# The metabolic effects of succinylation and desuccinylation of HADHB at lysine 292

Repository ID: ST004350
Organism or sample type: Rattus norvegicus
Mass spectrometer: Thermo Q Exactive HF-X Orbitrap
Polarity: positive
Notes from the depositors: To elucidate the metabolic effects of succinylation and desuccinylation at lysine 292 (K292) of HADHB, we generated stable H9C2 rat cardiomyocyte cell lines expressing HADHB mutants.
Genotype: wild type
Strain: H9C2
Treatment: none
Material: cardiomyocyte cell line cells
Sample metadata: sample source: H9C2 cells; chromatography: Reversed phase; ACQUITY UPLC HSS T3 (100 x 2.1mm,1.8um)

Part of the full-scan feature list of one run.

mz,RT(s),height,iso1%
83.0610,33,6.1e7,-
94.0457,35,2.2e7,-
165.0513,35,1.8e7,14
82.5377,35,1.2e7,-
89.1080,36,1.9e7,-
112.1126,37,3.8e7,7
129.1387,37,5.1e7,7
168.1467,38,1.6e7,8
843.0170,39,1.0e8,-
638.0120,39,3.6e7,-
556.0100,39,1.6e7,-
926.0274,39,1.2e7,24
268.9977,39,1.3e9,7
104.9928,39,8.9e8,2
186.9959,39,8.7e8,5
351.0008,39,4.7e8,9
433.0031,39,4.6e8,10
515.0077,39,4.2e8,13
597.0138,39,2.5e8,13
679.0117,39,1.9e8,16
761.0182,39,1.4e8,19
284.9723,39,7.3e7,8
202.9698,39,4.1e7,-
448.9803,39,3.7e7,12
366.9755,39,3.5e7,10
530.9829,39,3.3e7,-
146.0186,39,2.8e7,-
612.9869,39,2.5e7,-
147.1129,39,2.0e7,8
694.9862,39,1.6e7,-
120.9662,39,1.3e7,-
217.0479,39,1.1e7,13
185.1148,40,8.1e7,10
492.9401,40,4.1e7,-
227.1260,40,1.6e7,13
146.1655,41,1.9e8,6
246.9331,41,1.4e8,-
328.9373,41,9.6e7,-
366.8928,41,7.9e7,-
404.8475,41,5.2e7,-
301.1416,41,3.3e7,16
203.2232,41,3.2e7,-
306.9549,41,2.9e7,-
224.9516,41,1.9e7,-
96.0424,41,1.8e7,-
142.9482,42,4.6e8,-
164.9295,42,4.5e8,-
262.9060,42,1.1e8,-
284.8888,42,9.8e7,-
342.8476,42,5.6e7,-
180.9039,42,3.4e7,-
304.8906,42,3.3e7,-
183.9750,42,1.7e7,-
158.9220,42,1.6e7,-
222.8889,42,6.8e7,-
280.8465,42,6.4e7,-
244.9538,42,4.5e7,-
282.8453,42,3.8e7,-
224.8851,42,2.1e7,-
200.9064,42,1.9e7,-
342.7993,42,1.2e7,-
482.7415,42,1.1e7,-
258.8644,43,4.3e7,-
338.8049,43,3.8e7,-
340.8019,43,3.2e7,-
260.8631,43,2.7e7,-
398.7594,43,2.5e7,-
316.8223,43,1.9e7,-
396.7614,43,1.8e7,-
514.6792,43,1.5e7,-
428.6975,44,1.9e7,-
492.6471,44,1.7e7,-
318.7749,44,1.5e7,-
394.7858,44,1.3e7,-
574.6339,44,1.3e7,-
632.5957,44,1.2e7,-
260.8156,44,1.2e7,-
690.5517,44,1.1e7,-
80.9483,45,4.1e8,-
82.9453,45,1.6e8,-
256.8198,45,1.2e8,-
138.9068,45,1.0e8,-
254.8234,45,1.0e8,-
196.8655,45,9.5e7,-
198.8628,45,9.0e7,-
96.9224,45,8.8e7,-
314.7801,45,8.0e7,-
140.9035,45,7.4e7,-
258.8174,45,6.8e7,-
372.7369,45,5.7e7,-
316.7771,45,4.7e7,-
312.7812,45,4.7e7,-
432.6940,45,4.3e7,-
374.7342,45,4.2e7,-
430.6961,45,4.0e7,-
272.7956,45,3.5e7,-
98.9194,45,3.3e7,-
200.8586,45,3.0e7,-
370.7400,45,3.0e7,-
490.6514,45,2.8e7,-
270.7971,45,2.7e7,-
330.7536,45,2.7e7,-
488.6560,45,2.4e7,-
376.7321,45,2.2e7,-
388.7101,45,2.2e7,-
214.8355,45,2.2e7,-
434.6915,45,2.1e7,-
212.8396,45,2.0e7,-
548.6123,45,1.9e7,-
390.7086,45,1.9e7,-
274.7921,45,1.8e7,-
446.6718,45,1.7e7,-
332.7515,45,1.7e7,-
448.6698,45,1.7e7,-
606.5694,45,1.7e7,-
112.8959,45,1.5e7,-
506.6249,45,1.5e7,-
546.6101,45,1.5e7,-
328.7564,45,1.4e7,-
550.6115,45,1.3e7,-
504.6291,45,1.2e7,-
142.9005,45,1.1e7,-
604.5688,45,1.1e7,-
386.7145,45,1.1e7,-
608.5635,45,1.1e7,-
454.7398,45,1.1e7,-
564.5821,45,1.1e7,-
450.6657,45,1.1e7,-
261.0873,45,1.0e8,9
283.0700,45,2.8e7,9
546.6164,45,1.4e7,-
434.7399,45,1.1e7,-
271.9655,45,1.1e7,-
104.1075,46,4.0e8,5
132.0772,46,1.9e8,5
137.0711,46,6.5e7,-
154.0586,46,6.3e7,-
406.1318,46,2.4e7,-
136.0483,46,2.4e7,-
138.0523,46,2.0e7,-
203.0522,46,1.8e7,-
192.0239,46,1.6e7,-
116.0708,47,3.3e7,-
278.8687,48,4.6e7,-
280.8642,48,4.1e7,-
338.8250,48,2.2e7,-
336.8250,48,2.0e7,-
118.0866,48,1.7e7,-
396.7844,48,1.6e7,-
162.0505,48,1.3e7,-
160.0343,48,1.2e7,-
224.9028,48,1.2e7,-
220.9090,48,1.0e8,-
222.9068,48,6.8e7,-
236.8831,48,1.8e7,-
420.8316,48,1.6e7,-
418.8284,48,1.6e7,-
132.1016,48,1.5e7,-
238.8812,48,1.4e7,-
282.8631,48,1.3e7,-
478.7894,48,1.2e7,-
176.0656,48,1.1e7,-
104.9928,49,5.4e8,3
186.9954,49,1.9e8,5
244.9538,49,1.4e8,4
268.9979,49,8.6e7,8
162.9511,49,7.0e7,2
302.9118,49,3.4e7,-
146.0187,49,3.2e7,-
304.9103,49,2.1e7,-
121.9745,49,1.9e7,-
360.8722,49,1.9e7,-
260.9280,49,1.9e7,-
326.9575,49,1.8e7,-
362.8692,49,1.8e7,-
384.9166,49,1.5e7,-
120.9663,49,1.5e7,-
246.9330,49,1.4e7,-
202.9693,49,1.3e7,-
442.8757,49,1.2e7,-
351.0028,49,1.2e7,-
408.9584,49,1.2e7,-
304.8903,49,1.1e7,-
135.0026,50,4.3e7,3
105.0425,54,4.4e7,-
158.1655,54,2.5e7,9
84.0811,56,1.3e7,-
326.9573,57,2.3e7,-
408.9599,57,1.4e7,-
146.1655,57,5.6e8,8
261.0873,57,1.7e8,8
154.0587,57,4.8e7,-
343.1441,57,4.1e7,24
148.0038,57,4.0e7,-
169.0585,57,4.0e7,8
110.0205,57,3.9e7,-
206.0548,57,3.5e7,-
283.0699,57,3.0e7,10
197.0005,57,2.2e7,-
168.1466,57,2.0e7,-
169.9861,57,1.9e7,-
136.0488,57,1.9e7,-
191.0407,57,1.9e7,-
406.1318,57,1.8e7,18
164.0293,57,1.8e7,-
215.2229,57,1.7e7,-
89.1079,57,1.7e7,-
98.5125,57,1.5e7,-
111.0205,57,1.5e7,-
160.0343,57,1.3e7,-
154.9902,57,1.3e7,-
94.0457,57,1.1e7,-
132.0771,58,6.3e8,4
116.0708,58,2.4e8,6
239.1053,58,1.7e8,10
129.1387,58,1.7e8,7
148.0604,58,1.3e8,-
112.1125,58,1.2e8,7
147.0765,58,7.5e7,-
120.0658,58,7.5e7,-
229.0992,58,6.6e7,31
130.0501,58,6.0e7,-
114.0664,58,4.1e7,-
203.2232,58,3.5e7,-
133.0594,58,3.5e7,-
90.0554,58,3.5e7,-
102.1156,58,3.0e7,-
205.4383,58,2.4e7,-
84.0448,58,2.2e7,-
200.7654,58,1.7e7,-
126.0218,58,1.2e7,-
85.0891,58,1.2e7,-
93.6022,58,1.2e7,-
265.1118,59,7.2e7,14
184.0729,59,3.5e7,5
122.0713,59,2.4e7,-
83.0610,60,3.6e7,5
140.0109,60,3.4e7,-
98.9845,60,2.7e8,-
262.9060,60,2.4e7,-
88.0763,62,2.3e7,6
163.0393,63,2.2e7,-
89.0714,63,1.3e7,-
80.0500,63,1.1e7,7
204.1234,64,2.3e7,10
118.0866,65,1.2e8,6
162.0759,66,3.4e7,5
145.0498,66,1.1e7,8
382.8656,66,1.3e7,-
103.0393,67,4.6e7,5
120.9663,67,1.7e7,-
175.0588,67,1.5e7,-
89.0240,67,1.2e7,-
265.1118,68,4.6e7,-
129.1387,68,3.1e7,-
112.1126,68,2.3e7,-
147.1684,68,1.2e7,-
122.0714,68,1.1e7,-
153.0771,69,8.3e8,4
150.0586,69,2.5e8,6
136.0510,69,1.2e8,4
148.0425,69,5.8e7,-
133.0319,69,4.7e7,-
330.0737,69,4.4e7,14
107.0721,69,3.8e7,-
204.0626,69,2.5e7,-
219.0408,69,2.0e7,-
203.2232,69,1.9e7,-
104.0533,69,1.1e7,-
450.0192,69,1.1e7,-
182.0812,69,8.9e8,9
86.0969,69,7.8e8,6
125.0398,69,3.8e8,8
308.0905,69,2.7e8,14
136.0757,69,1.7e8,8
136.0621,69,1.7e8,-
165.0547,69,1.3e8,10
307.0825,69,1.1e8,22
348.0690,69,7.7e7,14
123.0444,69,7.4e7,-
664.1157,69,4.7e7,27
119.0491,69,3.9e7,-
95.0495,69,3.8e7,-
613.1600,69,3.4e7,25
91.0548,69,3.3e7,-
147.0441,69,3.2e7,-
124.0395,69,2.8e7,-
428.0367,69,2.5e7,-
332.5628,69,2.0e7,24
163.1234,69,1.6e7,-
85.0892,69,1.6e7,-
191.0478,69,1.5e7,-
132.1017,70,2.8e9,7
153.0344,70,8.9e8,9
170.0612,70,6.7e8,9
97.0453,70,3.9e7,8
124.0555,70,2.0e7,-
133.0991,70,1.2e7,-
194.0610,71,1.2e7,-
83.0610,72,3.3e7,-
139.1460,72,2.3e9,7
93.1408,72,6.9e8,5
138.1395,72,3.8e7,-
154.0839,72,1.3e7,-
161.1275,72,1.1e7,-
218.1385,75,2.3e7,11
307.0825,77,6.7e7,24
613.1597,77,1.3e7,24
155.9740,78,1.1e7,-
182.0812,78,1.2e8,-
136.0757,78,2.1e7,-
165.0549,78,2.1e7,-
140.0109,81,1.8e7,-
123.0553,81,1.2e8,5
226.1227,81,2.1e7,-
192.7888,81,1.7e7,33
86.0605,81,1.2e7,7
226.6290,82,3.2e7,-
176.0375,82,1.6e7,-
271.0916,82,1.2e7,14
221.0924,82,1.2e7,13
102.0555,84,3.0e7,-
173.0785,86,3.0e7,9
84.0812,87,1.5e7,-
162.0582,88,1.1e7,-
367.1497,89,3.7e7,19
205.0644,89,3.7e7,8
136.0620,90,5.6e7,5
268.1044,90,3.1e8,12
85.0892,97,1.6e7,-
279.1589,99,1.9e7,21
149.0232,100,3.1e7,11
210.0507,102,1.4e7,13
166.0862,103,1.8e9,10
120.0810,103,8.4e8,9
131.0493,103,1.7e7,14
107.0494,103,1.7e7,9
188.0684,103,1.5e7,10
149.0600,103,1.4e7,15
103.0545,104,1.0e8,9
95.0498,104,1.9e7,7
118.0652,104,1.8e7,11
91.0549,105,1.2e7,9
93.6023,108,1.6e7,-
102.1155,108,3.8e7,-
197.0005,108,3.7e7,-
84.0812,108,1.3e7,-
267.1087,112,1.7e7,-
85.0892,116,1.4e7,-
84.0812,116,1.3e7,-
83.0610,120,8.4e7,-
217.1045,120,5.9e7,8
195.1232,120,2.1e7,10
220.1180,120,2.1e8,9
242.1001,120,4.9e7,-
84.0812,120,1.3e7,-
85.0892,122,1.3e7,-
84.0812,127,1.3e7,-
210.1289,133,8.7e8,13
192.0954,133,4.7e8,-
193.1013,133,2.4e8,11
191.0891,133,1.1e8,-
209.1225,133,6.9e7,-
150.0852,133,3.0e7,-
122.0903,133,1.8e7,-
148.1058,133,1.6e7,-
151.0914,133,1.3e7,10
163.1167,133,1.2e7,-
164.1233,133,1.2e7,13
232.1104,134,2.2e7,15
205.0975,135,4.8e8,12
146.0603,135,3.3e7,10
159.0921,135,1.6e7,12
227.0784,135,1.3e7,12
188.0709,135,4.3e8,12
144.0806,135,2.0e7,19
83.0610,136,9.3e7,-
154.9905,136,1.4e7,-
146.1172,140,3.0e7,8
88.0763,140,1.6e7,-
200.0467,140,8.5e8,10
154.0421,140,2.4e8,8
118.0652,140,2.5e7,-
176.0739,140,2.2e7,7
566.8860,140,1.6e7,-
567.0888,140,1.4e7,-
119.0733,140,1.1e7,-
261.1303,141,5.0e7,12
239.1490,141,3.9e7,12
256.1758,141,1.6e7,12
566.6904,141,1.2e7,-
273.1685,142,2.1e7,27
219.0802,145,1.3e7,8
300.2017,157,3.5e7,13
283.1749,157,2.8e7,11
180.1021,158,1.4e7,9
305.1563,159,5.4e7,23
298.0967,161,3.7e8,13
136.0620,161,4.9e7,7
290.1509,162,5.7e7,34
